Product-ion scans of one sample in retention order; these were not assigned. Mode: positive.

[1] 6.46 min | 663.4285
{151.1135, 4.0%} {184.0720, 3.8%} {261.1789, 3.2%} {333.1734, 2.9%} {346.3156, 2.8%} {351.1875, 7.3%} {365.2599, 3.1%} {367.2363, 3.6%} {408.3112, 7.0%} {495.2423, 7.5%} {605.4222, 3.7%} {606.4109, 3.7%} {622.0324, 8.3%} {663.4299, 100.0%}

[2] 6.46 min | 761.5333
{98.9843, 2.6%} {184.0739, 74.8%} {185.0784, 6.0%} {317.2078, 59.9%} {318.2108, 10.1%} {319.2263, 8.6%} {465.2603, 6.7%} {465.2986, 14.6%} {466.3022, 6.9%} {467.3127, 100.0%} {468.3130, 31.4%} {469.3173, 6.7%} {575.4997, 2.2%} {759.5759, 2.1%}

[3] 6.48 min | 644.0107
{147.0791, 18.8%} {164.1064, 77.3%} {182.1163, 25.5%} {311.1130, 45.9%} {317.2043, 23.2%} {319.2233, 100.0%} {320.2247, 35.7%} {329.1740, 18.7%} {349.1603, 17.1%} {351.1614, 47.0%} {355.2240, 57.8%} {356.2220, 14.5%} {464.3708, 60.2%} {644.0104, 36.1%}

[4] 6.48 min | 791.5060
{317.2072, 4.8%} {319.2223, 49.1%} {320.2250, 10.7%} {353.2041, 9.6%} {371.2195, 93.5%} {372.2216, 14.4%} {373.2289, 5.0%} {479.2770, 7.5%} {495.2681, 6.0%} {495.3340, 4.4%} {497.2885, 100.0%} {498.2894, 24.9%} {499.2998, 40.0%} {500.3029, 6.4%}

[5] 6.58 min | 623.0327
{287.9492, 5.9%} {331.9544, 12.0%} {351.9587, 10.0%} {393.9709, 24.7%} {413.9774, 13.2%} {415.9739, 14.0%} {455.9872, 18.9%} {457.9850, 6.2%} {475.9944, 23.3%} {477.9897, 38.6%} {540.0065, 100.0%} {541.0110, 10.3%} {558.0175, 32.4%} {623.0326, 96.6%}

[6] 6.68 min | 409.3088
{131.0866, 53.5%} {133.1028, 65.8%} {145.1023, 100.0%} {157.1029, 68.3%} {171.1179, 54.2%} {183.1173, 67.7%} {185.1325, 68.4%} {197.1331, 65.1%} {209.1326, 60.2%} {223.1482, 70.7%} {237.1642, 78.1%} {238.1703, 54.9%} {239.1800, 55.0%} {256.1812, 53.3%}

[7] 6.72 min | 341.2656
{95.0892, 5.4%} {102.0898, 7.3%} {116.1101, 5.3%} {123.1177, 14.0%} {146.1181, 4.5%} {159.9673, 4.7%} {177.0023, 5.3%} {177.1486, 4.2%} {189.1302, 4.4%} {258.1670, 6.3%} {261.2550, 4.5%} {283.2603, 16.9%} {324.3669, 4.8%} {341.2654, 100.0%}

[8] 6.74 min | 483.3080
{163.0738, 53.9%} {201.0864, 14.5%} {255.1712, 9.7%} {260.1019, 10.0%} {283.1682, 11.3%} {309.2159, 13.8%} {326.2191, 9.1%} {327.2323, 9.6%} {341.1686, 12.3%} {423.2505, 66.3%} {424.2533, 19.2%} {437.3001, 53.9%} {438.3046, 10.7%} {483.3068, 100.0%}

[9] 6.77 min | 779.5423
{163.0731, 11.4%} {184.0741, 50.1%} {319.2202, 21.2%} {320.2263, 3.8%} {321.2353, 3.1%} {355.2205, 3.3%} {423.2482, 7.6%} {437.3058, 3.8%} {467.3125, 2.9%} {481.2952, 5.7%} {483.3063, 100.0%} {484.3099, 23.7%} {485.3141, 6.2%} {597.4827, 2.8%}

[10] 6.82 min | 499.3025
{203.0704, 9.3%} {273.1096, 18.4%} {289.1396, 11.8%} {327.2296, 11.1%} {353.2448, 41.6%} {355.2236, 41.4%} {356.2280, 20.0%} {357.1673, 100.0%} {358.1718, 24.2%} {439.2449, 9.5%} {481.2917, 12.3%} {497.2815, 17.9%} {497.3927, 10.2%} {499.3051, 21.2%}

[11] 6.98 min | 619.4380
{289.9420, 4.6%} {331.9546, 6.0%} {351.9607, 4.9%} {353.9554, 3.8%} {393.9683, 15.8%} {413.9774, 7.6%} {415.9709, 8.1%} {455.9857, 13.2%} {475.9927, 16.0%} {477.9884, 30.9%} {540.0054, 73.2%} {541.0081, 5.1%} {558.0177, 24.6%} {619.4379, 100.0%}

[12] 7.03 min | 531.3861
{107.9657, 0.9%} {163.0807, 0.9%} {203.1042, 0.7%} {251.0478, 4.9%} {307.1073, 9.0%} {363.1714, 14.9%} {364.1831, 0.9%} {370.3296, 0.8%} {411.2576, 0.7%} {419.2382, 2.8%} {475.2820, 0.8%} {497.3008, 0.7%} {529.3146, 0.8%} {531.3861, 100.0%}

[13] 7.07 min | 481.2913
{123.1134, 1.6%} {163.0785, 1.5%} {283.1703, 1.4%} {292.1953, 1.0%} {326.2133, 1.2%} {355.2237, 62.5%} {356.2275, 14.8%} {357.2352, 1.8%} {373.2431, 2.7%} {378.3031, 1.2%} {463.2723, 1.0%} {465.2951, 1.7%} {479.3363, 1.1%} {481.2899, 100.0%}

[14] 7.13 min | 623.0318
{289.9426, 6.4%} {331.9532, 10.9%} {351.9619, 7.9%} {393.9703, 20.5%} {413.9765, 12.7%} {415.9725, 14.5%} {455.9871, 20.0%} {457.9836, 6.0%} {475.9933, 22.8%} {477.9880, 37.0%} {540.0049, 100.0%} {541.0121, 10.4%} {558.0170, 31.3%} {623.0320, 91.7%}

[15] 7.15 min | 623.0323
{289.9466, 5.9%} {331.9548, 11.8%} {351.9605, 7.2%} {393.9700, 21.7%} {413.9771, 15.6%} {415.9713, 15.6%} {455.9879, 19.3%} {457.9841, 5.6%} {475.9933, 22.0%} {477.9897, 40.5%} {540.0062, 100.0%} {541.0087, 10.8%} {558.0179, 31.4%} {623.0318, 89.2%}

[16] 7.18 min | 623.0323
{289.9435, 5.3%} {331.9543, 8.7%} {351.9589, 8.5%} {393.9709, 22.3%} {413.9776, 16.3%} {415.9743, 12.5%} {455.9872, 19.3%} {457.9847, 6.2%} {475.9935, 21.0%} {477.9894, 41.3%} {540.0058, 100.0%} {541.0122, 12.5%} {558.0180, 32.0%} {623.0322, 97.4%}

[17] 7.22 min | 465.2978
{122.1028, 1.8%} {123.0412, 3.1%} {135.1087, 1.9%} {149.1352, 2.2%} {184.0683, 1.8%} {185.1297, 3.4%} {208.1347, 1.9%} {223.1386, 2.2%} {225.0388, 3.0%} {255.1402, 1.8%} {311.2955, 5.6%} {368.3521, 2.3%} {406.2582, 1.8%} {465.2948, 100.0%}

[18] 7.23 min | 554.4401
{102.0930, 11.0%} {115.0410, 2.6%} {123.1188, 15.7%} {128.1121, 2.1%} {283.2634, 31.0%} {284.2644, 8.0%} {299.1953, 7.0%} {300.2870, 2.2%} {340.3204, 100.0%} {341.3204, 23.7%} {342.3250, 3.9%} {366.3378, 6.2%} {367.3407, 3.0%} {554.4413, 9.8%}

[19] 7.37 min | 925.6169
{313.1777, 1.6%} {325.2133, 2.4%} {337.2737, 6.8%} {338.2769, 1.4%} {339.2256, 3.4%} {355.2226, 3.6%} {465.2990, 2.9%} {467.3128, 21.0%} {468.3156, 4.3%} {481.2916, 100.0%} {482.2961, 33.5%} {483.3039, 7.9%} {484.3021, 1.7%} {922.0123, 1.7%}

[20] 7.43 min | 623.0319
{289.9428, 6.4%} {331.9532, 13.1%} {351.9605, 8.1%} {393.9700, 18.5%} {413.9771, 15.1%} {415.9728, 14.4%} {455.9882, 19.3%} {457.9771, 6.6%} {475.9945, 21.3%} {477.9904, 38.3%} {540.0056, 98.6%} {541.0092, 9.0%} {558.0168, 34.3%} {623.0322, 100.0%}

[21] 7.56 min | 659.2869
{138.0636, 2.8%} {173.0304, 3.0%} {185.0963, 2.8%} {247.0928, 5.2%} {261.1099, 6.2%} {312.3567, 4.4%} {316.1965, 7.7%} {317.2095, 3.0%} {331.1949, 2.6%} {347.2669, 3.1%} {348.2510, 3.0%} {363.1724, 2.7%} {657.4359, 3.3%} {659.2883, 100.0%}

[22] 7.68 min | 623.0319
{289.9427, 5.0%} {331.9529, 8.4%} {351.9611, 6.4%} {393.9701, 19.7%} {413.9766, 11.8%} {415.9725, 11.5%} {455.9866, 16.7%} {457.9818, 5.2%} {475.9929, 19.2%} {477.9883, 34.2%} {540.0052, 89.7%} {541.0094, 9.2%} {558.0161, 30.4%} {623.0309, 100.0%}

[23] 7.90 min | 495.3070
{95.0875, 2.6%} {102.0925, 1.8%} {109.1018, 1.7%} {339.3315, 5.3%} {346.2899, 1.6%} {355.2238, 48.1%} {356.2269, 7.4%} {357.2318, 1.6%} {368.3456, 1.7%} {373.2332, 1.6%} {396.3849, 8.2%} {397.3867, 1.8%} {492.4990, 1.7%} {495.3085, 100.0%}

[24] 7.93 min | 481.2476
{123.1194, 5.7%} {256.2960, 10.3%} {284.1653, 6.0%} {284.3297, 4.8%} {324.3121, 5.0%} {355.2240, 19.3%} {356.2206, 4.6%} {377.2221, 4.6%} {425.1782, 5.7%} {439.2848, 6.0%} {463.3127, 12.7%} {479.2835, 20.5%} {479.5474, 5.7%} {481.2440, 100.0%}

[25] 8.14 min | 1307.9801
{451.3168, 100.0%} {452.3202, 31.8%} {453.3236, 4.0%} {469.3279, 22.4%} {470.3319, 7.9%} {471.3347, 1.5%} {492.3448, 1.3%} {879.6467, 5.3%} {880.6523, 3.7%} {881.6504, 1.4%}

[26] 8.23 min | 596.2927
{282.2802, 2.1%} {441.2139, 1.9%} {497.2782, 7.3%} {498.2915, 2.8%} {592.6739, 13.8%} {593.3961, 3.3%} {593.6009, 2.4%} {593.6755, 61.0%} {594.3488, 2.1%} {594.3875, 2.1%} {594.4285, 2.5%} {594.6234, 5.7%} {594.6785, 18.2%} {596.2930, 100.0%}

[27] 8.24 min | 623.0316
{289.9427, 7.1%} {331.9529, 12.3%} {351.9595, 10.8%} {393.9705, 23.5%} {413.9767, 15.4%} {415.9713, 15.3%} {455.9860, 19.7%} {457.9853, 7.3%} {475.9928, 25.0%} {477.9901, 41.1%} {540.0053, 100.0%} {541.0078, 9.8%} {558.0179, 37.0%} {623.0323, 90.6%}

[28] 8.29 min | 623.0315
{289.9437, 6.9%} {331.9533, 11.1%} {351.9604, 6.0%} {393.9713, 17.2%} {413.9790, 14.2%} {415.9699, 11.4%} {455.9890, 14.2%} {475.9939, 19.7%} {477.9885, 33.8%} {540.0060, 95.6%} {541.0094, 10.0%} {558.0164, 31.8%} {620.7092, 5.9%} {623.0321, 100.0%}

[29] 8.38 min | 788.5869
{138.0919, 17.1%} {184.0738, 100.0%} {185.0759, 10.3%} {257.2267, 7.1%} {273.2211, 5.8%} {274.2311, 4.8%} {274.2525, 6.3%} {275.2323, 6.3%} {278.2490, 4.8%} {290.2464, 11.1%} {292.2639, 4.8%} {300.2882, 20.7%} {301.2902, 4.3%} {308.2586, 10.9%}

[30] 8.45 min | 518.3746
{173.0351, 1.1%} {249.0659, 7.0%} {305.1292, 29.8%} {306.1328, 7.1%} {361.1925, 100.0%} {362.1953, 20.7%} {363.1976, 2.6%} {417.2555, 34.0%} {418.2592, 8.0%} {419.2659, 1.0%} {473.3158, 10.1%} {474.3188, 2.5%}

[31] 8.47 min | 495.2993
{109.0985, 4.2%} {110.0616, 5.8%} {147.1266, 3.8%} {209.1157, 3.9%} {211.2072, 5.2%} {242.2811, 4.7%} {284.3238, 4.5%} {360.3168, 5.8%} {431.4047, 5.8%} {451.2758, 4.5%} {474.3985, 8.0%} {493.3323, 5.8%} {493.4013, 8.3%} {495.2955, 100.0%}

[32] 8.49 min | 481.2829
{480.5484, 11.2%} {481.2833, 100.0%} {481.5541, 4.1%}

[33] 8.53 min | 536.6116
{265.0622, 3.3%} {284.3302, 2.8%} {285.3322, 0.5%} {321.1247, 8.9%} {322.1282, 1.7%} {377.1867, 19.0%} {378.1906, 6.2%} {379.1965, 1.0%} {433.2487, 6.8%} {434.2544, 2.4%} {489.3120, 2.2%} {490.3166, 0.7%} {534.5985, 1.2%} {536.6119, 100.0%}

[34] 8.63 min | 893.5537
{260.1359, 20.6%} {508.2608, 30.0%} {509.2622, 28.5%} {525.2667, 20.3%} {526.2727, 30.8%} {567.3035, 29.1%} {581.3226, 29.4%} {582.3300, 100.0%} {583.3369, 51.9%} {599.3307, 22.0%} {718.4159, 19.2%} {745.4071, 62.6%} {746.4070, 28.9%} {819.4786, 19.9%}

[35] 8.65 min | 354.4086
{111.1205, 0.5%} {284.2975, 1.1%} {285.3059, 0.5%} {312.3257, 28.4%} {313.3282, 7.1%} {314.3336, 0.8%} {352.3624, 0.8%} {352.3890, 0.7%} {354.4081, 100.0%}

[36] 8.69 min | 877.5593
{259.1276, 21.5%} {344.1735, 41.0%} {345.1797, 28.2%} {362.1855, 21.2%} {363.1883, 25.4%} {418.2459, 19.5%} {419.2557, 100.0%} {420.2598, 24.4%} {436.2583, 24.5%} {451.2384, 14.2%} {565.3292, 15.1%} {640.4069, 27.2%} {641.3969, 19.6%} {656.4044, 14.8%}

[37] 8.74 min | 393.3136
{157.0999, 17.7%} {171.1184, 26.3%} {173.0957, 14.8%} {183.1158, 16.2%} {195.1218, 20.1%} {200.2354, 18.0%} {208.1253, 20.7%} {211.1463, 14.1%} {223.1439, 16.1%} {253.1648, 16.2%} {268.1799, 14.3%} {269.1927, 15.6%} {375.2981, 22.1%} {393.3113, 100.0%}

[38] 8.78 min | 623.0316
{289.9445, 5.9%} {331.9540, 11.7%} {351.9603, 7.6%} {393.9713, 20.2%} {413.9772, 15.5%} {415.9727, 15.1%} {455.9880, 18.9%} {457.9846, 5.6%} {475.9938, 21.3%} {477.9889, 39.2%} {540.0065, 99.6%} {541.0099, 12.0%} {558.0165, 35.2%} {623.0319, 100.0%}

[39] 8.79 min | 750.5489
{184.0750, 2.0%} {320.2530, 1.3%} {496.3319, 1.2%} {570.4809, 0.8%} {588.5024, 0.5%} {750.5487, 100.0%}

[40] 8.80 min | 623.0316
{331.9544, 11.5%} {351.9604, 7.1%} {393.9707, 23.1%} {413.9765, 14.5%} {415.9700, 12.6%} {455.9864, 23.5%} {457.9824, 6.7%} {475.9940, 21.4%} {477.9883, 38.7%} {540.0053, 100.0%} {541.0078, 11.7%} {558.0178, 34.6%} {620.7028, 9.3%} {623.0320, 98.7%}

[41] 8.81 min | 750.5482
{184.0762, 0.7%} {496.3294, 1.4%} {750.5487, 100.0%}

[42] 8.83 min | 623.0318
{331.9541, 10.2%} {351.9612, 6.6%} {393.9714, 21.3%} {413.9768, 11.9%} {415.9731, 11.6%} {455.9877, 17.6%} {457.9816, 6.9%} {475.9936, 22.4%} {477.9894, 37.4%} {540.0062, 96.7%} {541.0102, 10.3%} {558.0173, 33.7%} {620.7079, 9.0%} {623.0318, 100.0%}

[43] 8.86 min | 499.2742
{125.1414, 4.9%} {158.0550, 5.2%} {177.1652, 4.4%} {179.1274, 5.8%} {189.1660, 7.0%} {230.2454, 4.4%} {245.2292, 4.4%} {366.1674, 5.5%} {451.3572, 4.6%} {455.3299, 4.7%} {496.5475, 7.0%} {497.3972, 12.6%} {497.5471, 12.0%} {499.2731, 100.0%}

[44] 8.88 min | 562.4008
{251.0461, 7.5%} {284.3340, 4.4%} {307.1086, 45.1%} {308.1104, 7.3%} {310.3087, 4.3%} {312.3600, 3.9%} {363.1711, 100.0%} {364.1740, 23.3%} {365.1822, 5.1%} {419.2342, 37.8%} {420.2379, 10.8%} {475.2991, 13.6%} {476.3027, 5.3%} {559.4750, 5.1%}

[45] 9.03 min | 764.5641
{107.0531, 0.5%} {131.0825, 0.6%} {184.0725, 1.3%} {227.1345, 0.5%} {334.2697, 1.3%} {496.3266, 0.6%} {761.5109, 0.7%} {761.5764, 0.6%} {762.5411, 0.6%} {764.5640, 100.0%}

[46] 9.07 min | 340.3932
{96.0827, 1.3%} {100.0792, 2.3%} {110.0983, 3.3%} {121.1023, 1.7%} {123.1102, 1.2%} {167.1568, 1.3%} {242.2526, 1.2%} {257.1443, 1.1%} {271.2912, 1.1%} {296.2855, 1.2%} {320.3294, 6.5%} {321.3317, 1.3%} {338.3416, 38.3%} {340.3938, 100.0%}

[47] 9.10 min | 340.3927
{95.0832, 0.7%} {98.1099, 0.8%} {100.0776, 1.2%} {105.0741, 0.7%} {109.1047, 0.9%} {110.1006, 0.8%} {114.0927, 0.8%} {122.0975, 0.8%} {142.1238, 1.0%} {254.2864, 0.7%} {320.3323, 3.4%} {321.3332, 1.8%} {338.3425, 35.0%} {340.3931, 100.0%}

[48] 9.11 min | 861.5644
{259.1252, 7.2%} {283.0180, 29.7%} {711.4000, 9.3%} {712.3994, 10.4%} {729.4105, 6.6%} {759.4962, 11.2%} {760.5068, 9.9%} {786.4769, 9.5%} {787.4922, 100.0%} {788.4938, 52.9%} {789.4983, 10.5%} {805.4965, 6.7%} {844.5601, 6.1%} {861.5767, 16.4%}

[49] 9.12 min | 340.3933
{100.0802, 1.1%} {107.0892, 1.1%} {135.1220, 0.7%} {138.1311, 0.9%} {165.1472, 0.7%} {204.1794, 0.8%} {225.1465, 0.8%} {249.1293, 0.7%} {294.2785, 0.8%} {296.3252, 0.8%} {298.3109, 0.8%} {320.3275, 2.5%} {338.3404, 48.8%} {340.3927, 100.0%}

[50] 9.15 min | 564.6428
{109.1010, 0.5%} {262.2530, 1.0%} {263.2602, 1.1%} {282.2791, 2.6%} {283.2824, 0.6%} {284.3288, 0.8%} {299.3108, 0.5%} {300.3086, 0.6%} {310.3072, 2.1%} {311.3120, 0.8%} {312.3596, 0.7%} {561.4952, 0.6%} {562.6282, 1.4%} {564.6426, 100.0%}

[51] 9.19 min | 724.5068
{206.1905, 36.8%} {234.2231, 40.9%} {493.2537, 22.4%} {495.2623, 24.5%} {549.3102, 68.8%} {550.3142, 21.7%} {551.3259, 21.3%} {567.3267, 20.9%} {605.3745, 100.0%} {606.3753, 32.6%} {623.3865, 28.6%} {661.4393, 83.9%} {662.4429, 37.2%} {679.4464, 37.3%}

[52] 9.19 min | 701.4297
{109.1043, 0.8%} {195.0912, 0.7%} {230.0948, 0.8%} {259.1715, 1.8%} {265.2495, 0.6%} {495.2639, 0.6%} {496.2568, 0.6%} {559.4802, 1.1%} {600.4974, 1.4%} {601.5140, 0.8%} {602.5137, 0.6%} {603.5334, 0.8%} {699.4265, 0.6%} {701.4300, 100.0%}

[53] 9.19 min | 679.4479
{437.1886, 19.5%} {439.2016, 17.2%} {493.2506, 56.0%} {494.2540, 16.7%} {495.2635, 25.5%} {511.2542, 23.8%} {549.3123, 100.0%} {550.3151, 38.1%} {567.3264, 12.7%} {605.3726, 73.0%} {606.3773, 28.3%} {607.3849, 12.9%} {661.4343, 29.6%} {662.4420, 22.6%}

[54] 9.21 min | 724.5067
{206.1896, 37.4%} {439.2008, 29.0%} {495.2601, 38.5%} {511.2622, 100.0%} {549.3118, 45.7%} {551.3237, 31.8%} {567.3209, 90.5%} {568.3295, 36.5%} {605.3777, 38.9%} {623.3896, 84.2%} {624.3890, 44.1%} {661.4382, 58.2%} {679.4443, 67.1%} {680.4552, 30.2%}

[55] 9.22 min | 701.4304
{101.0754, 4.4%} {173.1144, 3.1%} {186.0831, 3.2%} {259.1749, 3.5%} {259.2115, 3.4%} {328.2762, 2.9%} {373.0782, 3.6%} {542.3831, 3.2%} {545.4648, 2.9%} {600.5051, 2.8%} {655.4206, 3.1%} {699.4195, 3.2%} {699.6591, 3.1%} {701.4304, 100.0%}

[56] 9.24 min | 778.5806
{184.0736, 2.7%} {496.3237, 0.7%} {497.3284, 0.5%} {598.5133, 0.7%} {616.5203, 0.5%} {778.5804, 100.0%}

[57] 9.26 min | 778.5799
{184.0739, 7.3%} {219.1733, 0.7%} {348.2885, 0.6%} {496.3180, 1.2%} {778.5818, 100.0%}

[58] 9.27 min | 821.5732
{305.1867, 42.7%} {511.3613, 33.4%} {512.3593, 24.9%} {525.3360, 49.8%} {526.3414, 39.7%} {527.3423, 33.3%} {543.3305, 32.7%} {566.4022, 25.4%} {567.4205, 100.0%} {568.4235, 63.6%} {599.4160, 38.7%} {600.4150, 50.0%} {601.4103, 24.8%} {821.5725, 41.0%}

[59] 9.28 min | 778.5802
{184.0743, 1.3%} {219.1730, 0.5%} {496.3240, 1.4%} {598.5253, 0.7%} {599.5231, 0.5%} {616.5308, 0.6%} {778.5806, 100.0%}

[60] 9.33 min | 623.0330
{331.9537, 9.5%} {351.9611, 10.2%} {393.9717, 20.4%} {413.9757, 14.4%} {415.9711, 12.6%} {455.9895, 17.5%} {457.9867, 7.0%} {475.9958, 22.4%} {477.9897, 35.0%} {540.0068, 96.0%} {541.0102, 12.9%} {558.0170, 31.6%} {620.7070, 12.6%} {623.0309, 100.0%}

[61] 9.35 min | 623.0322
{289.9422, 6.6%} {331.9526, 10.0%} {351.9581, 8.6%} {393.9718, 26.1%} {413.9802, 11.7%} {415.9721, 14.8%} {455.9884, 19.5%} {475.9926, 17.2%} {477.9897, 34.4%} {540.0059, 100.0%} {541.0091, 13.0%} {558.0156, 35.4%} {620.7086, 12.3%} {623.0316, 97.3%}

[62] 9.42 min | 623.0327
{289.9438, 6.5%} {331.9520, 11.4%} {351.9593, 12.2%} {393.9688, 18.9%} {413.9786, 11.4%} {415.9720, 12.6%} {455.9884, 21.3%} {475.9949, 19.5%} {477.9908, 34.1%} {540.0065, 100.0%} {541.0123, 9.4%} {558.0190, 33.6%} {620.7051, 12.0%} {623.0344, 90.5%}

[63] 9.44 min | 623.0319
{289.9416, 8.3%} {331.9517, 10.0%} {351.9617, 10.5%} {393.9714, 18.1%} {413.9770, 15.8%} {415.9699, 15.3%} {455.9859, 16.4%} {475.9939, 25.1%} {477.9882, 35.6%} {540.0067, 100.0%} {541.0095, 10.2%} {558.0166, 32.7%} {620.7037, 10.7%} {623.0317, 89.1%}

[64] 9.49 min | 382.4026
{149.1286, 2.4%} {282.3177, 23.2%} {283.3151, 3.6%} {296.3350, 6.1%} {312.3289, 3.8%} {322.3522, 2.4%} {326.3315, 2.4%} {338.3793, 3.5%} {340.3548, 58.7%} {340.3926, 18.2%} {341.3596, 10.9%} {380.3810, 5.4%} {380.4286, 3.0%} {382.4021, 100.0%}

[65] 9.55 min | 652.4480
{383.1409, 8.1%} {384.1422, 2.4%} {439.2020, 39.7%} {440.2047, 10.1%} {495.2648, 100.0%} {496.2689, 32.3%} {497.2744, 5.6%} {551.3279, 57.6%} {552.3298, 22.6%} {553.3354, 4.0%} {607.3914, 26.5%} {608.3959, 10.9%} {609.3920, 3.7%} {649.7404, 3.0%}

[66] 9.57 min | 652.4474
{383.1418, 8.9%} {439.2038, 34.6%} {440.2057, 8.9%} {495.2646, 100.0%} {496.2730, 26.1%} {497.2703, 4.3%} {551.3275, 39.2%} {552.3278, 13.8%} {553.3403, 2.2%} {607.3911, 15.2%} {608.4001, 9.6%} {648.7350, 4.5%} {649.7406, 7.5%} {650.7460, 3.7%}

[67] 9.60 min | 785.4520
{99.0838, 1.7%} {124.0879, 1.9%} {150.1337, 1.4%} {179.1434, 1.4%} {184.0706, 21.8%} {207.9905, 1.5%} {261.2319, 2.2%} {317.2021, 2.8%} {341.3152, 1.4%} {505.3586, 1.6%} {739.4155, 1.9%} {782.5462, 1.8%} {783.5491, 2.4%} {785.4511, 100.0%}

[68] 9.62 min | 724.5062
{328.3215, 4.8%} {455.1942, 15.4%} {456.2008, 4.3%} {511.2599, 88.9%} {512.2636, 28.3%} {513.2724, 5.2%} {567.3206, 100.0%} {568.3267, 29.1%} {623.3858, 87.3%} {624.3858, 37.1%} {625.3919, 13.7%} {679.4451, 77.7%} {680.4520, 32.9%} {681.4413, 4.2%}

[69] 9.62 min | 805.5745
{216.1542, 10.8%} {219.1760, 24.4%} {305.1898, 12.3%} {510.3480, 10.6%} {511.3590, 37.0%} {512.3629, 12.1%} {553.4050, 10.5%} {568.4266, 33.8%} {569.4293, 10.6%} {731.4436, 9.3%} {772.5801, 100.0%} {773.5790, 51.7%} {774.5850, 13.9%} {805.5799, 13.9%}

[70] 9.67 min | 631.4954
{324.2064, 1.4%} {342.2165, 1.3%} {362.1877, 3.8%} {418.2494, 18.9%} {419.2528, 4.9%} {474.3116, 100.0%} {475.3150, 28.8%} {476.3176, 5.0%} {530.3735, 83.2%} {531.3763, 29.5%} {532.3778, 4.6%} {586.4367, 45.1%} {587.4396, 19.2%} {588.4423, 3.6%}

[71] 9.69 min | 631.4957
{282.1629, 1.0%} {342.2208, 1.1%} {362.1872, 4.3%} {418.2498, 23.7%} {419.2536, 5.6%} {474.3124, 100.0%} {475.3163, 29.5%} {476.3192, 4.8%} {530.3746, 66.8%} {531.3777, 23.5%} {532.3828, 4.1%} {586.4374, 32.2%} {587.4412, 15.4%} {588.4459, 2.9%}

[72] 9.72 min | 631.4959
{265.1949, 5.5%} {362.1745, 5.3%} {418.2498, 34.8%} {474.3123, 100.0%} {475.2739, 4.6%} {475.3176, 37.7%} {530.3759, 54.1%} {531.3786, 27.2%} {532.3811, 6.5%} {586.4424, 39.5%} {587.4363, 23.0%} {588.4504, 4.5%} {593.4069, 4.8%} {628.5524, 6.4%}

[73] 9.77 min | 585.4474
{135.1196, 4.3%} {141.0683, 4.2%} {151.1515, 4.3%} {282.2749, 4.9%} {362.1845, 7.1%} {418.2402, 6.1%} {471.2946, 6.5%} {474.3122, 19.0%} {530.3782, 9.9%} {558.0020, 6.0%} {582.6014, 5.8%} {583.4319, 4.5%} {583.4941, 11.9%} {585.4496, 100.0%}

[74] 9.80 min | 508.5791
{256.2993, 2.9%} {257.3021, 1.2%} {282.3181, 0.9%} {284.3300, 3.4%} {285.3344, 0.7%} {338.3770, 1.3%} {341.2580, 1.4%} {356.3859, 2.7%} {490.5265, 1.1%} {506.5603, 0.8%} {508.5790, 100.0%}

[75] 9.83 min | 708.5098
{300.3252, 10.2%} {363.1718, 26.8%} {383.1414, 9.9%} {419.2344, 27.0%} {439.2032, 52.2%} {440.2004, 10.9%} {475.2946, 9.6%} {495.2646, 100.0%} {496.2654, 21.3%} {551.3322, 80.3%} {552.3286, 44.4%} {607.3903, 62.8%} {608.3947, 20.6%} {663.4596, 9.6%}

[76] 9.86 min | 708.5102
{300.3221, 7.2%} {383.1388, 13.9%} {439.2049, 62.6%} {440.2024, 10.0%} {495.2631, 85.2%} {496.2679, 22.5%} {497.2807, 6.2%} {551.3262, 100.0%} {552.3289, 33.5%} {553.3229, 6.1%} {607.3920, 52.3%} {608.3978, 20.0%} {663.4428, 13.4%} {664.4612, 9.0%}

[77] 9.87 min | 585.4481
{130.1612, 53.9%} {257.1543, 17.1%} {324.2083, 9.7%} {345.1539, 9.6%} {380.2720, 37.1%} {401.2215, 17.1%} {474.3122, 14.2%} {511.3733, 100.0%} {512.3786, 35.5%} {530.3734, 26.2%} {531.3743, 13.2%} {558.0179, 10.2%} {583.5024, 11.6%} {585.4500, 25.0%}

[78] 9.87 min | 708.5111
{383.1397, 10.9%} {439.2012, 60.9%} {440.2049, 16.4%} {495.2643, 90.5%} {496.2715, 24.9%} {497.2771, 5.5%} {551.3253, 100.0%} {552.3328, 37.0%} {553.3307, 6.8%} {607.3872, 50.7%} {608.3929, 23.3%} {609.3968, 8.2%} {663.4498, 15.9%} {664.4506, 8.3%}

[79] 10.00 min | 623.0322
{300.3247, 12.6%} {331.9536, 12.4%} {353.9541, 11.7%} {393.9693, 19.5%} {413.9735, 12.1%} {415.9718, 18.4%} {455.9866, 18.3%} {475.9941, 15.6%} {477.9906, 29.1%} {540.0029, 100.0%} {541.0106, 15.2%} {558.0189, 24.9%} {620.7052, 30.0%} {623.0319, 80.6%}

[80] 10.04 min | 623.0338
{300.3271, 7.7%} {331.9521, 9.6%} {351.9646, 10.4%} {393.9715, 21.8%} {413.9760, 16.9%} {415.9713, 15.2%} {455.9835, 8.7%} {475.9933, 30.3%} {477.9873, 27.7%} {540.0056, 100.0%} {541.0011, 9.2%} {558.0168, 46.3%} {620.7122, 28.6%} {623.0351, 87.1%}

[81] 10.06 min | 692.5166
{479.2739, 14.1%} {481.2482, 33.1%} {535.3351, 100.0%} {536.3376, 32.3%} {537.3160, 45.1%} {538.3384, 7.1%} {575.5070, 10.5%} {591.3965, 66.7%} {592.3980, 39.0%} {593.3798, 37.2%} {597.4904, 7.8%} {647.4554, 27.0%} {648.4627, 14.7%} {649.4297, 24.7%}

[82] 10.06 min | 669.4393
{95.0858, 8.0%} {105.0692, 6.2%} {110.0709, 6.3%} {113.0983, 7.4%} {301.3330, 9.9%} {311.2926, 8.1%} {481.2420, 11.7%} {482.2512, 6.5%} {537.2991, 9.4%} {538.3133, 9.5%} {593.3732, 17.9%} {622.0262, 16.6%} {667.5867, 10.5%} {669.4391, 100.0%}

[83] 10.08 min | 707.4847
{300.3283, 20.0%} {481.2465, 24.0%} {482.2549, 11.4%} {493.2486, 18.5%} {495.2613, 23.8%} {537.3165, 15.7%} {538.3108, 13.8%} {593.3707, 32.1%} {594.3829, 12.8%} {607.3945, 24.8%} {639.4967, 100.0%} {640.4866, 27.5%} {640.5107, 26.6%} {649.4328, 16.3%}

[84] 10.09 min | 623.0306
{289.9463, 14.3%} {300.3316, 17.6%} {331.9538, 11.1%} {393.9702, 23.8%} {415.9685, 20.3%} {455.9854, 25.2%} {475.9913, 28.3%} {477.9947, 25.4%} {478.9847, 10.0%} {540.0049, 99.6%} {541.0126, 17.6%} {558.0175, 28.2%} {620.7057, 33.1%} {623.0283, 100.0%}

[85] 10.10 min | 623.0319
{289.9453, 11.2%} {300.3256, 20.8%} {331.9565, 16.9%} {393.9705, 22.6%} {413.9783, 27.9%} {415.9708, 11.4%} {455.9861, 18.7%} {475.9944, 23.8%} {477.9892, 44.5%} {540.0056, 100.0%} {541.0085, 10.9%} {558.0204, 27.4%} {620.7062, 26.9%} {623.0336, 63.4%}

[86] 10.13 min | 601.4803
{109.1043, 6.7%} {113.0412, 2.7%} {122.0987, 3.2%} {123.1232, 3.3%} {124.0836, 3.5%} {142.1594, 4.1%} {178.1646, 2.6%} {317.2488, 2.8%} {349.1994, 4.1%} {545.5378, 2.7%} {598.4716, 3.7%} {598.5125, 8.5%} {599.5233, 15.1%} {601.4799, 100.0%}

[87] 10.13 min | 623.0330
{289.9440, 10.1%} {300.3227, 18.4%} {331.9548, 11.6%} {393.9707, 25.1%} {413.9769, 15.8%} {455.9871, 15.2%} {475.9957, 28.9%} {477.9924, 38.4%} {540.0060, 100.0%} {541.0067, 14.4%} {558.0152, 42.0%} {602.0249, 10.5%} {620.7031, 32.2%} {623.0319, 92.6%}

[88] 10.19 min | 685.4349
{685.4352, 100.0%}

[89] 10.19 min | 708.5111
{439.2030, 18.0%} {440.2068, 4.1%} {495.2649, 90.8%} {496.2686, 28.7%} {497.2697, 5.2%} {551.3279, 100.0%} {552.3309, 36.0%} {553.3351, 7.3%} {607.3906, 82.9%} {608.3949, 31.7%} {609.3998, 6.8%} {663.4535, 44.9%} {664.4584, 22.1%} {665.4595, 6.0%}

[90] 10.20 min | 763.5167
{97.0770, 2.6%} {98.0742, 6.9%} {101.0730, 100.0%} {102.0786, 3.5%} {102.1294, 55.7%} {103.1329, 3.3%} {120.9688, 7.0%} {164.0097, 14.9%} {457.2266, 2.6%} {599.5006, 5.4%} {621.4838, 8.6%} {622.4944, 3.6%} {623.4841, 2.7%} {719.4617, 4.4%}

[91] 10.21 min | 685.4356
{685.4351, 100.0%}

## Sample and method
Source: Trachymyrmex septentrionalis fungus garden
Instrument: maXis
Extract: dichloromethane:methanol 2:1
Method: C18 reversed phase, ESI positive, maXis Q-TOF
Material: fungus garden
Data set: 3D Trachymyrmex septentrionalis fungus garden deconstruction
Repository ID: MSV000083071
